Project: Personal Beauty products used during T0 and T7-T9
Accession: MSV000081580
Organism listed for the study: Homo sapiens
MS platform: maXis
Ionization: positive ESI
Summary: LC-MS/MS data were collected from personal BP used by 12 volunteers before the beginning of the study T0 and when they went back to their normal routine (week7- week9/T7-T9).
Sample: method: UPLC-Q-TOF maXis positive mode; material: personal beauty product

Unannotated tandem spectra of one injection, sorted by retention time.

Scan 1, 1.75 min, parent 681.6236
- HIGH: 154.072
- MID: 153.863	156.073	173.057	398.027	407.085	431.950	548.521	551.458	614.602

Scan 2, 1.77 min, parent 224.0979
- HIGH: 149.023	150.027	177.054
- MID: 131.914	139.032	147.019	157.083	165.036	179.056	205.060

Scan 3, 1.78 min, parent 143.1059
- HIGH: 85.026	85.062	125.099	143.104
- MID: 98.102	101.040	107.083	127.171

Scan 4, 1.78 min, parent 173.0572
- HIGH: 154.075
- MID: 87.033	109.103	114.043	115.005	133.016	143.059	151.023	156.956	173.055

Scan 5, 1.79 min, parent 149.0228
- HIGH: 105.038	114.043	117.046	121.026	149.022
- MID: 87.027	116.039	126.054	128.054	133.015

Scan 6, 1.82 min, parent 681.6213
- HIGH: 154.073	307.143	547.527
- MID: 156.075	275.012	335.099	508.922	548.037	614.590	615.080

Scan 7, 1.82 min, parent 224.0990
- HIGH: 149.022	177.055	178.058
- MID: 113.965	115.041	136.056	150.026	173.052	179.085	214.064

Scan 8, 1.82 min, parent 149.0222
- HIGH: 105.037	114.044	117.046	149.022
- MID: 87.031	96.033	121.026	128.058	131.006	133.020

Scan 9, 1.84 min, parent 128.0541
- HIGH: 105.038	126.053
- MID: 111.044	114.042	115.005	117.048

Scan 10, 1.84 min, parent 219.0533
- HIGH: 105.036	154.074
- MID: 95.086	98.093	109.098	114.043	125.054	159.120	163.087	219.056

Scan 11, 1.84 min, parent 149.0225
- HIGH: 105.037	114.042	149.023
- MID: 96.030	107.036	116.983	117.033	126.050	131.084	135.099

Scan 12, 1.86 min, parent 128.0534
- HIGH: 105.037	114.044
- MID: 81.070	96.034	106.041	110.062	115.006	115.022	126.050	128.054

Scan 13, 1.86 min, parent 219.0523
- HIGH: 154.074
- MID: 96.087	105.038	125.057	131.011	165.088	191.055	207.080	209.061	219.055

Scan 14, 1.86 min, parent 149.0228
- HIGH: 105.038	114.043	117.048	149.023
- MID: 87.027	96.032	121.880	127.982	128.053	130.064

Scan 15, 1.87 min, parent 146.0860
- HIGH: 108.058	117.039	118.961	127.063	128.067	146.088
- MID: 110.001

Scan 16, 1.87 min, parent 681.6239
- HIGH: 154.075	173.050	547.529	548.027
- MID: 171.030	366.834	547.376	556.544	586.921	614.582

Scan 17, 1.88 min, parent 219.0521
- HIGH: 154.075
- MID: 154.095	219.050
- LOW: 96.030	105.031	125.050	134.057	150.030	189.047	192.063

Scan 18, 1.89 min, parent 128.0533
- HIGH: 105.036	114.044
- MID: 96.029	96.989	109.065	111.040

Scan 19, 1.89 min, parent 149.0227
- HIGH: 105.037	114.045	128.052	149.022
- MID: 117.050	122.030	125.026	126.059	133.020	137.060

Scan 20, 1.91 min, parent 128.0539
- HIGH: 96.038	105.037	114.044	123.053
- MID: 96.110	97.998	105.140	116.116	116.889	126.055

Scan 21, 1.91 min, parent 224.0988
- HIGH: 149.023	177.054
- MID: 148.965	150.029	158.016	159.981	165.027	167.035	178.057	179.066

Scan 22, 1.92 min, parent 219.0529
- HIGH: 154.074
- MID: 109.105	116.048	133.018	135.118	170.037	191.060	201.111	201.184	219.052

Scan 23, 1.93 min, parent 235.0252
- HIGH: 89.942	147.129	154.076	187.007	191.053	207.033	208.006	219.054	224.155	235.028

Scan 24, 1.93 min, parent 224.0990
- HIGH: 149.023	177.054
- MID: 150.025	154.075	155.076	156.070	157.086	178.056	182.990	184.977

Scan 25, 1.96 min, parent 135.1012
- HIGH: 117.090	135.100
- MID: 113.959	130.979
- LOW: 98.983

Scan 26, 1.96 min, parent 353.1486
- HIGH: 191.058	219.053	237.064	307.145
- MID: 171.032	173.048	209.070	220.058	238.071	353.148

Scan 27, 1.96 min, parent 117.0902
- HIGH: 98.949	100.028	105.038	117.089

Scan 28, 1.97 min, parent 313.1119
- HIGH: 215.040	313.114
- MID: 139.035	154.077	179.064	202.042	237.061	246.107	254.942	293.151

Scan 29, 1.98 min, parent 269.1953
- HIGH: 117.090	135.101
- MID: 118.099	154.075
- LOW: 115.009	175.082	177.084	207.100	240.102	251.160

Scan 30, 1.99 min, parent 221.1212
- HIGH: 149.023	154.074
- MID: 177.054	191.056
- LOW: 105.013	114.043	155.078	163.075	192.102	202.192

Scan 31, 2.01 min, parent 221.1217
- HIGH: 149.022	154.074
- MID: 105.037	134.061	155.076	177.054
- LOW: 116.041	121.022	125.048	189.039

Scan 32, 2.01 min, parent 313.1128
- HIGH: 293.155	313.111
- MID: 149.056	157.091	159.057	167.002	178.089	185.056	199.030	215.040

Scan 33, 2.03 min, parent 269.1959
- HIGH: 117.091	135.101
- MID: 136.104
- LOW: 75.084	99.088	105.036	119.096	137.132	177.063	254.171

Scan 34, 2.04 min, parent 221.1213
- HIGH: 149.023	154.074
- MID: 105.039	114.044	125.058	155.073	173.048	177.056
- LOW: 124.125	136.058

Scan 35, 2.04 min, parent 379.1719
- HIGH: 157.083
- MID: 181.118	244.083	245.074	250.086	251.090	359.176
- LOW: 237.099	363.325	377.245

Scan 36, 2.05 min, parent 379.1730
- HIGH: 157.083
- MID: 191.166	214.064	227.030	232.077	233.036	245.081	250.083	313.282	377.260

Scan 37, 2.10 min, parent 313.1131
- HIGH: 149.061	215.037	255.069	313.111
- MID: 153.998	160.968	171.010	197.030	241.064	269.113

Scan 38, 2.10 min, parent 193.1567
- HIGH: 81.068	95.080	111.116	135.102	154.070	157.120	165.160	175.153	176.151	179.024

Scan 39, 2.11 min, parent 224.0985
- HIGH: 149.023	177.055
- MID: 101.056	150.024	151.025	156.074	159.969	177.078	178.058	178.081

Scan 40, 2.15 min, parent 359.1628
- HIGH: 157.084
- MID: 154.080	158.098	163.071	195.050	205.017	207.030	224.998	263.078	324.113

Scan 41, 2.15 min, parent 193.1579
- HIGH: 111.078	119.083	125.057	135.098	144.023	175.147	177.107
- MID: 75.894	141.969	160.991

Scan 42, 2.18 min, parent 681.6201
- HIGH: 154.075	209.073	377.071	393.092	614.582
- MID: 133.016	371.107	375.070	410.937	420.894

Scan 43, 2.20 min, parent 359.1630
- HIGH: 157.082
- MID: 158.106	163.074	207.033	223.093	224.122	224.995	225.995	236.111	243.078

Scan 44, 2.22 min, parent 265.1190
- HIGH: 115.005	133.088	154.072	158.086	170.045	197.091	198.079	207.077	219.055	265.120

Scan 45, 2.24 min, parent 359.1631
- HIGH: 157.083
- MID: 118.091	161.956	163.077	164.081	223.049	224.154	224.999	226.990	241.058

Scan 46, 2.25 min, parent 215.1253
- HIGH: 204.141	215.123
- MID: 98.965	125.965	157.079	179.111	194.068	201.836

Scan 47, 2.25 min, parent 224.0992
- HIGH: 149.022	177.055
- MID: 99.111	132.000	156.097	157.082	177.008	178.063	200.989	224.101

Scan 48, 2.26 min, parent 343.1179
- HIGH: 157.080	175.148	177.158	191.059	193.158	227.038	229.039	307.144	343.119
- MID: 211.027

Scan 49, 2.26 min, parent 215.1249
- HIGH: 215.125
- MID: 157.079	171.013	172.976
- LOW: 155.147	173.154	191.050	198.957

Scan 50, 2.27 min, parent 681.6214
- HIGH: 154.076	222.126	307.142	348.889	380.960	488.013	517.026	547.543	550.039	614.588

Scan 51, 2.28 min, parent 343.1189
- HIGH: 157.082	173.046	191.058	209.072	227.037	229.031	307.144
- MID: 209.024	211.024	225.003

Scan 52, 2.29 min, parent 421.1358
- HIGH: 157.078	191.058	193.057	211.065	219.046	235.132	254.184	287.047	305.051	421.139

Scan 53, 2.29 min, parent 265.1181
- HIGH: 170.057	207.079
- MID: 149.021	149.828	172.120	183.170	198.072	219.051	231.161	243.069

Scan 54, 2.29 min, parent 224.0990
- HIGH: 149.023	177.053
- MID: 143.108	150.027	154.075	158.068	159.971	179.065	182.982	195.006

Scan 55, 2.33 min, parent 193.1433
- HIGH: 95.082	99.078	117.090	135.101	136.132	164.076	175.150	177.103
- MID: 107.081	170.974

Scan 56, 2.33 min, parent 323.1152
- HIGH: 99.083	207.039	215.122	220.048	232.039	266.283	283.276
- MID: 167.115	203.185	295.084

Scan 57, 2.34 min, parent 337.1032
- HIGH: 154.008	154.077	157.083	234.139	337.104
- MID: 115.075	231.094	236.026	290.153	314.148

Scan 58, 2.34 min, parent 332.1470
- HIGH: 140.065	149.058	157.082	179.042	183.154	199.095	207.077	222.117	227.084	330.230

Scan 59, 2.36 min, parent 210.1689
- HIGH: 95.039	117.088	117.106	119.085	193.144
- MID: 123.040	167.112	173.046	175.135	194.139

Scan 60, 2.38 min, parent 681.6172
- HIGH: 154.073	307.140	547.531
- MID: 105.038	308.151	325.016	344.968	379.097	497.053	548.034

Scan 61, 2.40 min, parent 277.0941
- HIGH: 85.102	107.071	129.018	135.104	167.030	191.065	227.093	237.061	249.108	277.095

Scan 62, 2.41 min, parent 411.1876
- HIGH: 157.078	187.109	191.067	230.074	237.072	249.101	276.266	277.097	394.106
- MID: 267.107

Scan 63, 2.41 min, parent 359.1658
- HIGH: 157.081	225.000
- MID: 163.076	164.076	226.991	243.007	245.050	323.116	333.159	357.249

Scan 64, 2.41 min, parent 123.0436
- HIGH: 79.019	88.022	91.028	97.025	100.033	102.034
- MID: 90.899

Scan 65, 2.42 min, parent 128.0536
- HIGH: 105.038	114.043
- MID: 83.083	87.031	96.033	109.028	109.094	117.044	126.053
- LOW: 81.066

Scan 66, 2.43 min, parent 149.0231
- HIGH: 96.035	105.037	114.042	149.022
- MID: 81.043	126.055	127.046	128.054	132.003	137.059

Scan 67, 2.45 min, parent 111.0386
- HIGH: 77.996	99.916
- MID: 99.117

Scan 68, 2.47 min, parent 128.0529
- HIGH: 87.026	105.039	114.043	126.053
- MID: 82.012	96.033	115.012	116.917	117.050

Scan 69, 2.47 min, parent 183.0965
- HIGH: 105.046	113.965	141.963	154.070	159.967	160.979	162.073	183.097
- MID: 158.970	166.961

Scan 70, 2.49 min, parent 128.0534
- HIGH: 86.030	96.032	99.000	104.036	105.039	114.046	117.046
- MID: 90.944	96.091

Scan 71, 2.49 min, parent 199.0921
- HIGH: 199.093
- MID: 123.077	154.072	157.081	158.086	176.971	178.051	182.090	191.053
- LOW: 134.053

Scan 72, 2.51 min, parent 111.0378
- HIGH: 87.001	88.022	95.995	99.012	109.040

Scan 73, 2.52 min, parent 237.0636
- HIGH: 191.051	191.073	215.037	219.056	237.062
- MID: 109.112	114.041	148.999	171.031	219.211

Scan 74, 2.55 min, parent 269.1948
- HIGH: 135.101
- MID: 99.078	117.050	117.091	117.111	154.078	177.095	203.160	211.204	227.198

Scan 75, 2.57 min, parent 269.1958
- HIGH: 117.090	135.100
- MID: 137.115	148.115	157.085	169.063	200.057	229.210	242.084	251.163

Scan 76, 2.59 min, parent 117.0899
- HIGH: 105.034	115.007	117.090

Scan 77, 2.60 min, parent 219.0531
- HIGH: 154.076	219.050
- MID: 105.038	114.043	125.052	127.111	175.145	191.053	194.992	207.052

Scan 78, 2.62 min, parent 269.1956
- HIGH: 117.093	135.101	154.072
- MID: 105.066	133.175	135.067	136.111	174.055	195.170	226.991

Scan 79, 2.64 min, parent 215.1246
- HIGH: 215.127
- MID: 123.119	129.059	135.991	157.080	170.961	195.945

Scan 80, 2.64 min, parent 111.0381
- HIGH: 91.026	96.009	97.026	99.016

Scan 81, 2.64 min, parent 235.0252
- HIGH: 105.073	118.938	159.060	173.043	183.095	191.063	207.032	209.062	219.057	224.154

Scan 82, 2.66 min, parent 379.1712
- HIGH: 157.082	245.081
- MID: 149.021	151.091	157.110	186.202	250.121	263.081	282.072	283.195

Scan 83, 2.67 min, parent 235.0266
- HIGH: 101.058	147.030	154.072	157.088	191.058	193.986	207.033	217.191	219.055	224.160

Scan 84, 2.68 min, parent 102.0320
- HIGH: 85.026	88.021
- MID: 98.085

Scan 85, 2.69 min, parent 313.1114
- HIGH: 149.058	150.969	153.097	161.092	192.091	197.028	276.095	293.154	311.122	313.112

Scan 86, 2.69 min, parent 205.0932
- HIGH: 133.010	144.040	154.074	162.995	170.112	188.125	189.165
- MID: 78.963	143.109	186.973

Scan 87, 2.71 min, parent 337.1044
- HIGH: 157.082	203.106
- MID: 91.045	107.085	151.096	248.060	257.861	291.007	319.298	337.103

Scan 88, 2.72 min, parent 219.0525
- HIGH: 154.074
- MID: 87.029	105.036	123.115	133.014	134.060	149.096	175.148	191.060	197.124

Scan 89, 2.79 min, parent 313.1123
- HIGH: 149.057	313.113
- MID: 105.030	153.003	156.997	166.091	179.010	180.097	197.026	293.171

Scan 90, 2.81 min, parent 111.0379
- HIGH: 88.020	99.012

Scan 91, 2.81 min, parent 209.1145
- HIGH: 209.112
- MID: 126.001	139.110	162.197	163.049	165.045	193.139
- LOW: 181.083

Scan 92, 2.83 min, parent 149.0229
- HIGH: 105.037	107.044	114.045	126.057
- MID: 121.026	128.056	130.003	133.014	137.062	149.026

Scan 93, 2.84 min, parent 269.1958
- HIGH: 117.089	135.100
- MID: 92.921	99.080	125.053	138.046	154.077	191.056	205.117	251.125

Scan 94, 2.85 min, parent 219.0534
- HIGH: 154.073
- MID: 96.034	114.048	123.126	133.014	136.128	151.033	170.042	173.016	194.939

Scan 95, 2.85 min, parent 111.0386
- HIGH: 74.976	79.016	87.001	91.024	97.024	99.012
- MID: 91.973

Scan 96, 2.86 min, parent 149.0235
- HIGH: 87.029	105.036	112.991	114.040	117.047	117.091	122.021	133.017	135.097	149.026

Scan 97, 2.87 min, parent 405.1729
- HIGH: 271.079
- MID: 157.084	161.130	183.034	217.007	272.085	273.110	289.105	321.021	325.224

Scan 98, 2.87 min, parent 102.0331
- HIGH: 79.017	88.025	102.030

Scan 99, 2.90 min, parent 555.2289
- HIGH: 421.138
- MID: 140.863	173.050	233.075	245.032	303.071	310.144	338.094	419.509	421.202

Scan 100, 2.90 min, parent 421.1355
- HIGH: 171.031	173.041	191.059	233.079	241.041	259.018	287.040	305.052	305.087	357.201
